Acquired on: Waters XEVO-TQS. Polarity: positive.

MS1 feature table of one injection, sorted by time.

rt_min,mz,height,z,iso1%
11.82,182.502,7.5e6,-,-
11.82,202.228,7.2e6,-,-
11.82,201.913,6.5e6,-,-
11.82,202.039,5.9e6,-,-
11.82,377.102,5.1e6,-,-
11.82,281.003,4.3e6,-,-
11.82,167.061,4.1e6,-,-
11.82,281.318,3.9e6,-,-
11.85,280.625,4.4e6,-,-
11.85,408.545,3.7e6,-,-
11.85,327.951,3.6e6,-,-
11.85,172.670,3.5e6,-,-
11.85,125.148,3.2e6,-,-
11.88,141.913,6.2e6,-,-
11.88,141.535,5.5e6,-,-
11.88,172.733,4.8e6,-,-
11.88,281.192,4.4e6,-,-
11.92,182.691,9.9e6,-,-
11.92,182.565,8.5e6,-,-
11.92,183.258,7.2e6,-,-
11.92,182.439,6.5e6,-,-
11.92,280.814,4.4e6,-,-
11.92,182.375,4.1e6,-,-
11.92,280.940,4.0e6,-,-
11.92,140.653,3.8e6,-,-
11.92,320.326,3.1e6,-,-
11.92,259.199,3.1e6,-,-
11.95,281.129,4.1e6,-,-
11.95,124.896,3.8e6,-,-
11.95,125.211,3.8e6,-,-
11.95,166.997,3.5e6,-,-
11.95,141.283,3.4e6,-,-
11.95,166.682,3.1e6,-,-
11.98,166.934,3.9e6,-,-
11.98,499.153,3.8e6,-,-
11.98,155.023,3.7e6,-,-
11.98,319.444,2.9e6,-,-
12.02,154.960,4.0e6,-,-
12.02,320.389,3.0e6,-,-
12.02,245.146,3.0e6,-,-
12.02,498.964,2.8e6,-,-
12.05,317.238,5.1e6,-,-
12.05,125.085,4.0e6,-,-
12.05,364.499,3.9e6,-,-
12.05,319.885,3.4e6,-,-
12.05,374.077,2.8e6,-,-
12.08,350.636,4.3e6,-,-
12.08,376.661,3.9e6,-,-
12.08,172.985,3.8e6,-,-
12.08,327.825,2.7e6,-,-
12.12,228.193,3.3e6,-,-
12.12,318.183,3.1e6,-,-
12.15,182.880,1.1e7,-,-
12.15,317.049,4.7e6,-,-
12.15,335.008,2.7e6,-,-
12.18,364.688,4.0e6,-,-
12.18,114.874,3.1e6,-,-
12.22,258.947,3.3e6,-,-
12.22,365.318,3.2e6,-,-
12.22,172.544,3.1e6,-,-
12.22,171.031,2.7e6,-,-
12.25,281.066,4.5e6,-,-
12.25,259.073,3.3e6,-,-
12.25,167.124,3.3e6,-,-
12.25,260.585,2.8e6,-,-
12.25,244.641,2.6e6,-,-
12.25,268.211,2.5e6,-,-
12.25,150.233,2.4e6,-,-
12.25,245.082,2.4e6,-,-
12.32,227.941,3.6e6,-,-
12.32,124.833,3.4e6,-,-
12.32,317.931,3.2e6,-,-
12.32,245.019,2.8e6,-,-
12.32,228.319,2.7e6,-,-
12.35,258.695,2.6e6,-,-
12.35,353.283,2.3e6,-,-
12.42,244.893,3.5e6,-,-
12.42,259.262,3.0e6,-,-
12.42,172.607,3.0e6,-,-
12.42,245.209,2.8e6,-,-
12.42,258.632,2.6e6,-,-
12.45,258.821,3.9e6,-,-
12.45,316.482,3.6e6,-,-
12.45,318.372,3.3e6,-,-
12.45,259.010,3.2e6,-,-
12.45,300.980,2.7e6,-,-
12.45,319.507,2.5e6,-,-
12.45,167.187,2.3e6,-,-
12.48,348.116,2.7e6,-,-
12.52,376.913,3.3e6,-,-
12.52,282.516,2.9e6,-,-
12.58,301.169,2.7e6,-,-
12.62,301.232,2.6e6,-,-
12.65,282.453,3.6e6,-,-
12.68,376.787,3.5e6,-,-
12.68,319.570,2.3e6,-,-
12.72,282.138,7.3e6,-,-
12.72,275.206,2.8e6,-,-
12.72,274.639,2.4e6,-,-
12.72,318.183,2.4e6,-,-
